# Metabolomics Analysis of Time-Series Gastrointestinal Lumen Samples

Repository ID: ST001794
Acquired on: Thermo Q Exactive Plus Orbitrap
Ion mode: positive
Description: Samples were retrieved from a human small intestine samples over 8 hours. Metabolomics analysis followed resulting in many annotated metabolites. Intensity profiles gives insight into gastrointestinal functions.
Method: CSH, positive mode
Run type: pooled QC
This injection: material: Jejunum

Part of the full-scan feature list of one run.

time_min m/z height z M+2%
1.36 444.3337 1.1e6 1 -
1.36 372.3488 9.4e5 1 -
1.36 394.3308 6.8e5 1 -
1.36 428.3389 6.5e5 1 -
1.36 288.9232 4.6e5 - -
1.36 488.3603 3.9e5 1 -
1.36 226.9522 2.5e5 - -
1.36 356.9108 2.0e5 - -
1.36 472.3653 1.7e5 1 -
1.36 361.2362 1.6e5 - -
1.36 454.2944 1.5e5 - -
1.36 278.8943 1.9e5 - -
1.36 354.3379 1.6e5 1 -
1.38 332.3325 6.7e5 1 -
1.39 343.3333 2.1e5 - -
1.39 131.1628 1.7e5 - -
1.39 280.2647 1.6e5 - -
1.40 139.1235 6.2e5 - -
1.40 499.3280 2.4e5 - -
1.40 124.0819 5.9e5 - -
1.40 555.2955 3.9e5 - -
1.41 263.2380 5.6e5 1 -
1.41 337.2746 5.1e5 - -
1.41 245.2276 2.0e5 - -
1.42 703.3886 5.4e5 - -
1.42 471.3799 5.0e5 - -
1.42 570.3589 3.8e5 - -
1.42 518.3055 3.1e5 - -
1.42 129.5785 3.0e5 - -
1.42 412.3081 2.8e5 - -
1.43 214.0809 8.8e5 - -
1.43 1048.1538 5.3e5 - -
1.43 1029.6288 4.4e5 - -
1.43 125.0003 4.0e5 - -
1.43 781.9603 4.0e5 2 -
1.44 762.9825 1.3e6 2 -
1.44 217.0894 7.5e5 - -
1.44 1509.4931 1.2e6 2 -
1.44 515.3137 1.2e6 2 -
1.44 1258.3172 9.9e5 2 -
1.44 1003.1676 9.1e5 - -
1.44 580.2940 9.0e5 - -
1.44 247.9148 6.0e5 - -
1.44 124.5843 5.7e5 - -
1.44 1044.6439 5.6e5 2 -
1.44 1003.6645 5.1e5 - -
1.44 357.3011 3.6e5 - -
1.44 1024.1581 2.6e5 - -
1.44 499.3866 2.3e5 - -
1.45 493.3028 9.3e5 - -
1.45 499.4088 8.9e5 - -
1.45 1018.6367 7.9e5 2 -
1.45 1295.8199 5.4e5 2 -
1.45 124.5870 4.0e5 - -
1.45 129.5812 3.3e5 - -
1.45 368.2807 3.1e5 - -
1.45 1199.7284 3.0e5 - -
1.45 1041.6858 2.6e5 - -
1.46 304.1813 1.2e6 - -
1.46 1292.8130 8.6e5 - -
1.46 198.1806 3.1e5 - -
1.46 130.5896 3.1e5 - -
1.46 1027.1693 7.0e5 - -
1.46 599.4422 6.8e5 - -
1.46 481.2940 4.5e5 - -
1.46 1274.8346 3.0e5 2 -
1.47 1039.6743 1.2e6 1 -
1.47 534.2979 1.2e6 1 -
1.47 499.3039 1.0e6 - -
1.47 214.1019 8.0e5 - -
1.47 214.1463 7.0e5 - -
1.47 1081.6468 6.9e5 1 -
1.47 799.9839 6.7e5 - -
1.47 130.5869 5.0e5 - -
1.47 554.3955 2.2e5 - -
1.49 586.3121 1.2e6 1 -
1.49 576.2826 3.5e5 - -
1.49 142.0043 3.0e5 - -
1.49 508.3416 2.4e5 - -
1.49 716.2695 2.3e5 - -
1.49 476.2758 2.2e5 - -
1.49 581.2983 2.0e5 - -
1.49 510.2770 3.2e5 - -
1.49 654.2993 2.7e5 - -
1.50 1034.6564 3.2e5 1 -
1.50 572.3736 2.4e5 1 -
1.50 302.3066 1.5e5 - -
1.51 342.3017 1.2e6 1 -
1.51 297.2437 1.0e6 1 -
1.51 214.0321 4.7e5 - -
1.51 319.2259 2.0e5 - -
1.52 279.2331 6.9e5 1 -
1.52 355.2858 3.6e5 - -
1.52 562.3978 2.7e5 1 -
1.52 263.2380 1.9e5 - -
1.53 214.1095 1.9e5 - -
1.54 330.3379 1.6e5 - -
1.54 447.3487 1.5e5 - -
1.55 400.3331 1.6e5 - -
1.56 151.0971 2.0e5 - -
1.57 214.0809 7.6e5 - -
1.57 214.0747 3.0e5 - -
1.57 236.1686 1.6e5 - -
1.57 698.4351 8.1e5 1 -
1.57 448.2924 8.0e5 1 -
1.57 425.2162 3.2e5 - -
1.57 352.2472 2.5e5 - -
1.57 170.1182 1.8e5 - -
1.58 703.3904 4.6e5 1 -
1.58 214.1497 4.3e5 - -
1.58 403.2342 3.2e5 - -
1.58 1039.6736 2.0e5 - -
1.58 460.2713 1.9e5 - -
1.59 198.1775 2.3e5 - -
1.60 130.5868 1.2e6 - -
1.60 1065.6907 9.2e5 1 -
1.60 130.5899 7.7e5 - -
1.60 560.3133 6.9e5 1 -
1.60 130.8376 3.4e5 - -
1.60 522.1434 3.2e5 - -
1.60 602.2986 3.2e5 - -
1.60 214.0748 2.9e5 - -
1.60 678.4809 2.7e5 1 -
1.60 130.8407 2.3e5 - -
1.60 411.3237 2.2e5 - -
1.60 366.3383 2.0e5 - -
1.60 612.3271 9.6e5 1 -
1.60 634.4550 7.2e5 - -
1.60 522.5839 2.5e5 - -
1.61 606.3109 3.7e5 - -
1.61 680.3151 3.3e5 1 -
1.61 424.3440 1.9e5 - -
1.61 742.2851 1.8e5 - -
1.62 194.1183 5.1e5 - -
1.62 574.4332 3.4e5 - -
1.62 209.1182 1.8e5 - -
1.62 135.1021 5.4e5 - -
1.62 396.3489 4.0e5 - -
1.62 333.2320 2.7e5 - -
1.62 291.2331 2.5e5 - -
1.62 304.1789 2.5e5 - -
1.63 410.3645 4.8e5 1 -
1.63 472.3643 2.3e5 - -
1.64 548.3733 1.1e6 1 -
1.64 639.4621 6.9e5 1 -
1.64 340.2861 4.2e5 - -
1.64 485.3481 3.6e5 - -
1.64 125.5915 3.2e5 - -
1.64 147.0810 3.0e5 - -
1.64 125.5942 2.0e5 - -
1.64 382.3331 1.6e5 - -
1.64 165.0916 1.2e6 - -
1.64 528.4279 8.7e5 1 -
1.64 507.3314 7.6e5 - -
1.64 428.3385 7.3e5 - -
1.64 347.1998 6.6e5 1 -
1.64 139.1235 6.5e5 - -
1.64 391.2262 6.3e5 - -
1.64 514.4122 6.0e5 - -
1.64 542.4439 4.0e5 - -
1.64 412.3436 3.9e5 - -
1.64 396.3126 3.2e5 - -
1.64 435.2528 3.0e5 - -
1.65 304.1758 3.2e5 - -
1.66 526.3162 7.6e5 1 -
1.66 480.3462 5.8e5 - -
1.66 214.1452 4.4e5 - -
1.66 365.2901 2.4e5 - -
1.68 214.0342 5.8e5 - -
1.69 144.9827 2.5e5 - -
1.69 399.2526 1.6e5 - -
1.69 352.2472 2.5e5 - -
1.69 374.3026 1.7e5 - -
1.70 325.2363 6.2e5 1 -
1.70 172.1340 2.3e5 - -
1.71 284.3324 8.6e5 1 -
1.72 438.2997 5.8e5 1 -
1.72 502.3425 4.4e5 1 21
1.72 295.1739 2.4e5 - -
1.72 457.2824 2.1e5 - -
1.73 427.2684 1.6e5 - -
1.75 391.2260 5.0e5 1 -
1.75 139.1235 6.5e5 - -
1.76 491.2941 2.2e5 1 -
1.77 402.3594 7.2e5 1 -
1.78 304.3011 1.9e5 - -
1.79 441.3211 2.7e5 1 -
1.80 600.3272 6.9e5 1 4
1.80 127.5868 6.8e5 - -
1.80 594.3107 2.3e5 1 -
1.80 127.8376 1.8e5 - -
1.81 127.5898 4.3e5 - -
1.81 548.3148 3.4e5 1 -
1.81 1041.6894 2.3e5 - -
1.81 668.3149 2.1e5 1 -
1.81 151.0971 1.7e5 - -
1.82 325.2363 5.8e5 1 -
1.82 369.3491 3.6e5 1 -
1.82 346.2731 3.6e5 1 -
1.82 298.3479 3.5e5 1 -
